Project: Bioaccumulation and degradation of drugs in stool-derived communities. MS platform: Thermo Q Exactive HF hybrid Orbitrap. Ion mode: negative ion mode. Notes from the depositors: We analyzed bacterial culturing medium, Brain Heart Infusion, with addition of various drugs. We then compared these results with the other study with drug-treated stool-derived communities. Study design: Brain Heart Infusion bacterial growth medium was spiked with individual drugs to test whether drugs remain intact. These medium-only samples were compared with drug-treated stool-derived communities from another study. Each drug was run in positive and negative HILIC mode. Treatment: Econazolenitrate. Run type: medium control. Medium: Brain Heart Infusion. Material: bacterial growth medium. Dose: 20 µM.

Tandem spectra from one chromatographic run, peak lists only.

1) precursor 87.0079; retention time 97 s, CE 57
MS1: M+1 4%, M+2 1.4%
#mz, RA
61.033, 11
87.008, 100

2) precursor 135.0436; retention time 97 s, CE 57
#mz, RA
65.014, 7
66.017, 8
85.902, 5
92.025, 14
93.022, 8
93.028, 43
101.930, 4
107.035, 27
108.032, 19
108.039, 100

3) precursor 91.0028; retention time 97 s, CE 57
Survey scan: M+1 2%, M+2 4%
#mz, RA
54.115, 99
54.314, 100
85.935, 93

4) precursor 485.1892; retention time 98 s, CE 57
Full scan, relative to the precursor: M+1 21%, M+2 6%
#mz, RA
63.601, 11
83.724, 14
197.129, 41
235.367, 16
241.119, 100
327.867, 13

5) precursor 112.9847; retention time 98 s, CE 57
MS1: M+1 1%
#mz, RA
68.995, 100
71.601, 1
112.985, 4

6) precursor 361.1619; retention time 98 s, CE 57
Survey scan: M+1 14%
#mz, RA
74.996, 33
116.928, 31
157.979, 29
200.802, 30
241.119, 100
356.809, 37

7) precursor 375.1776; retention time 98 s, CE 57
#mz, RA
65.895, 25
72.965, 28
80.043, 24
83.069, 27
133.050, 69
197.128, 44
241.121, 100
367.697, 26

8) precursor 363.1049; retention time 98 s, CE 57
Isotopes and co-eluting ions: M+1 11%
#mz, RA
59.013, 30
99.925, 4
112.985, 5
119.034, 100
190.836, 4
234.139, 5
243.062, 5
289.697, 4

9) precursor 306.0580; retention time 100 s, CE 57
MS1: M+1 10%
#mz, RA
61.987, 100
65.116, 2
111.310, 2
137.765, 2
174.595, 2
206.754, 2
302.567, 2

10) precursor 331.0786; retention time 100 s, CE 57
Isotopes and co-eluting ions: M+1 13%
#mz, RA
69.975, 4
87.008, 100
129.907, 5
243.062, 10

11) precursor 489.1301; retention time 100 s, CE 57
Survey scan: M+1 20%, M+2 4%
#mz, RA
171.213, 30
185.075, 30
245.060, 100
304.801, 28

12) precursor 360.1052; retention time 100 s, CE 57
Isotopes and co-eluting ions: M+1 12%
#mz, RA
51.598, 4
54.080, 4
77.236, 5
93.415, 5
94.678, 5
96.445, 4
116.034, 100
154.731, 5
280.685, 5

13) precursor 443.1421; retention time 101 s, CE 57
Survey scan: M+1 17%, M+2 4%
#mz, RA
78.099, 11
139.051, 13
155.082, 22
199.072, 100

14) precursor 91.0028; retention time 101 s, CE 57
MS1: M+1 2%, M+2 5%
#mz, RA
54.600, 95
79.570, 100
84.017, 97

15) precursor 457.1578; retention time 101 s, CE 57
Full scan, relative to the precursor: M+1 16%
#mz, RA
62.972, 7
70.023, 8
169.098, 30
213.088, 100
252.168, 7

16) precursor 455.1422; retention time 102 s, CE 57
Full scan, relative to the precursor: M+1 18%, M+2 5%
#mz, RA
59.714, 8
71.310, 8
89.238, 9
124.953, 9
167.082, 20
171.600, 9
211.072, 100

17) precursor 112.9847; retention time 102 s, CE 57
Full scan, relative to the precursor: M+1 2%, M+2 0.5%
#mz, RA
68.995, 100
112.985, 4

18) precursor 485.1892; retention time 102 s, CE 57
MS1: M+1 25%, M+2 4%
#mz, RA
55.604, 8
79.830, 8
80.539, 8
143.750, 8
179.453, 9
197.129, 31
241.120, 100

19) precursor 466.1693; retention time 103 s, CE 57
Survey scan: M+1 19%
#mz, RA
55.284, 14
58.968, 13
69.530, 13
75.822, 12
84.596, 13
88.210, 12
149.964, 12
199.072, 100
302.545, 14

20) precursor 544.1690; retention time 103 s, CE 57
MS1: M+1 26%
#mz, RA
50.701, 78
59.447, 85
70.548, 77
86.984, 78
102.842, 81
144.238, 97
153.150, 82
156.444, 83
216.757, 83
300.409, 91
302.560, 100

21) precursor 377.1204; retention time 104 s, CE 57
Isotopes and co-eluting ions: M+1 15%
#mz, RA
64.950, 15
71.013, 28
97.135, 16
133.050, 100
216.909, 20
242.942, 20
283.122, 18
297.712, 17

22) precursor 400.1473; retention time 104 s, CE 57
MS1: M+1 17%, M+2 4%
#mz, RA
60.448, 21
64.765, 19
71.013, 36
84.015, 22
94.826, 21
109.688, 20
133.050, 100

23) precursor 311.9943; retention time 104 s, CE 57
#mz, RA
60.043, 5
107.035, 9
134.047, 100
238.858, 5

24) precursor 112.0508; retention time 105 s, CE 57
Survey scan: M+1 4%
#mz, RA
52.828, 2
55.344, 2
84.304, 2
108.508, 3
112.051, 100

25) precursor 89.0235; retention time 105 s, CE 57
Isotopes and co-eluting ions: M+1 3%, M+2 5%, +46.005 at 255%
#mz, RA
52.951, 11
79.862, 10
84.012, 13
89.024, 100

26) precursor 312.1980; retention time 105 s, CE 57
#mz, RA
92.024, 2
107.036, 7
134.014, 2
134.046, 100
134.072, 2
266.090, 6

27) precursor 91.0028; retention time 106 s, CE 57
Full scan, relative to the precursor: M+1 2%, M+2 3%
#mz, RA
53.874, 100
54.552, 90
88.984, 90

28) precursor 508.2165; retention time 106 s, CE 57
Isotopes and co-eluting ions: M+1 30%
#mz, RA
60.061, 70
82.927, 77
241.120, 100
301.716, 77

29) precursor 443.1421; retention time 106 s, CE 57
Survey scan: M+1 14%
#mz, RA
55.271, 50
84.526, 45
84.716, 51
92.109, 56
148.803, 55
199.071, 100
306.192, 57

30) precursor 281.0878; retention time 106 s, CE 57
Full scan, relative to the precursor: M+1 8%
#mz, RA
80.965, 100
104.036, 64
213.880, 58
235.083, 87

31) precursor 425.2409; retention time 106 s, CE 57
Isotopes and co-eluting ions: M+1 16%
#mz, RA
84.010, 27
213.124, 29
223.861, 24
264.843, 22
425.243, 100

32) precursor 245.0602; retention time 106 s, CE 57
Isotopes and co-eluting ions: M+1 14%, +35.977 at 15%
#mz, RA
79.956, 12
80.964, 78
153.066, 9
201.071, 19
245.060, 100

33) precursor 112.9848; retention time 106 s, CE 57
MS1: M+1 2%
#mz, RA
68.995, 100
112.985, 5

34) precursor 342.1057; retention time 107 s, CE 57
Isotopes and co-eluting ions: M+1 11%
#mz, RA
50.616, 5
75.008, 100
114.271, 5
133.266, 5

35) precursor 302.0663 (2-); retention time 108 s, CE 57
#mz, RA
52.063, 85
53.483, 89
68.193, 91
124.990, 93
198.647, 100

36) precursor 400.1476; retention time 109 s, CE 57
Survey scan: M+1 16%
#mz, RA
133.050, 100
180.989, 28
328.047, 29
393.381, 26

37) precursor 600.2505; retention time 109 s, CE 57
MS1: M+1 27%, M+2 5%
#mz, RA
54.948, 76
60.567, 73
66.581, 69
71.305, 70
90.427, 82
165.296, 97
191.374, 73
600.242, 100

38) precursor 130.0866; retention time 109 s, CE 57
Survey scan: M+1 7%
#mz, RA
55.565, 5
130.087, 100

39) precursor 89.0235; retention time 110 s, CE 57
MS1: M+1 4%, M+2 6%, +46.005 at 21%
#mz, RA
66.478, 12
89.024, 100

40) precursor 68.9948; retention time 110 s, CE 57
#mz, RA
57.061, 6
68.995, 100

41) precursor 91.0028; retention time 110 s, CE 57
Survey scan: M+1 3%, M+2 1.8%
#mz, RA
50.349, 75
52.937, 81
62.458, 79
65.616, 100
69.872, 80

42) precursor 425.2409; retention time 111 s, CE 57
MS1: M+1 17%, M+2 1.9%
#mz, RA
56.167, 17
72.718, 17
75.813, 27
82.555, 16
96.026, 15
106.644, 15
118.677, 17
137.172, 18
199.691, 19
302.544, 21
349.445, 23
425.240, 100

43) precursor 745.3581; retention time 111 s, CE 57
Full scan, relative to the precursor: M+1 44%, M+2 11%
#mz, RA
61.905, 42
80.982, 46
109.040, 45
745.358, 100

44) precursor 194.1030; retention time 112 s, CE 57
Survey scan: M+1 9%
#mz, RA
79.956, 100
114.981, 74
118.456, 74
179.443, 75

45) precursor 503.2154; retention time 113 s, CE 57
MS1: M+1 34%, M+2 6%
#mz, RA
90.940, 31
127.050, 34
145.919, 35
227.105, 46
275.103, 100
445.277, 46

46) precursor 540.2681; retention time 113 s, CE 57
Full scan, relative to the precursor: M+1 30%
#mz, RA
86.274, 77
95.714, 83
140.544, 76
254.547, 83
273.447, 74
312.155, 100

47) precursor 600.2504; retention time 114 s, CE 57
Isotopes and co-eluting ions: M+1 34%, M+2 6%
#mz, RA
107.931, 23
109.073, 24
112.998, 23
114.055, 38
600.247, 100

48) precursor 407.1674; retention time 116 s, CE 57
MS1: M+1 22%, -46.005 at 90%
#mz, RA
69.848, 24
84.011, 24
123.359, 23
134.787, 29
183.113, 42
227.103, 100

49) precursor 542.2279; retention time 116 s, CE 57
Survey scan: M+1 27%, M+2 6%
#mz, RA
52.004, 30
84.007, 26
170.113, 31
227.102, 63
303.256, 32
314.113, 100
393.251, 29

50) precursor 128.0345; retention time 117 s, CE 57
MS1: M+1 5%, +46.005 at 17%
#mz, RA
128.034, 100

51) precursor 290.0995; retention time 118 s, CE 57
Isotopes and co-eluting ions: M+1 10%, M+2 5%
#mz, RA
61.987, 100
80.964, 80
84.010, 12
125.023, 11
183.115, 14
206.996, 28

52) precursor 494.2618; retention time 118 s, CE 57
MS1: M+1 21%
#mz, RA
56.007, 30
86.123, 27
100.870, 31
144.959, 28
386.464, 27
494.262, 100

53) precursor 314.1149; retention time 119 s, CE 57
#mz, RA
56.943, 14
95.117, 13
127.051, 32
141.067, 18
185.056, 22
296.962, 14
314.116, 100

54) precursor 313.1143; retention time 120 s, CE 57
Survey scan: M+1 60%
#mz, RA
51.514, 24
55.588, 24
74.790, 20
133.050, 100
154.718, 25
194.518, 21

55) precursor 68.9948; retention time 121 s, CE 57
#mz, RA
68.995, 100

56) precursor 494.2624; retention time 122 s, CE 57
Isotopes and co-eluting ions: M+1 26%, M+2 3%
#mz, RA
126.924, 30
135.098, 31
272.848, 31
494.262, 100

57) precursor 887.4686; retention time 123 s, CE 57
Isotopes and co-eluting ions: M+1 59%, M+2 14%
#mz, RA
71.024, 97
89.040, 83
136.992, 84
223.892, 100
302.335, 83
442.217, 86
622.753, 92

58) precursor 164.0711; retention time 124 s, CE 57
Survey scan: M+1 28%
#mz, RA
62.918, 8
72.008, 27
127.886, 10
147.044, 100
164.071, 68

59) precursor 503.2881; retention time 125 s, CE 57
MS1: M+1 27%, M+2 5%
#mz, RA
183.150, 15
227.140, 17
322.397, 13
325.111, 12
503.290, 100

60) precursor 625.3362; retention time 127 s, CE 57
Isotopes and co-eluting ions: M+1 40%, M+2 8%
#mz, RA
97.937, 20
156.031, 21
287.996, 21
380.832, 22
416.339, 24
420.062, 21
435.251, 21
625.330, 100

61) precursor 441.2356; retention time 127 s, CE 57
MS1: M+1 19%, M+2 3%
#mz, RA
290.046, 57
397.207, 55
415.430, 54
441.234, 100

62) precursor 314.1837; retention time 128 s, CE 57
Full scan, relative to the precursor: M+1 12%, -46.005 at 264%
#mz, RA
87.055, 37
88.039, 100
130.087, 83
226.155, 31
268.177, 79

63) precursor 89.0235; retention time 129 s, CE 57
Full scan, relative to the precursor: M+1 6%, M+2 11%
#mz, RA
75.736, 20
81.180, 18
84.002, 23
89.023, 100
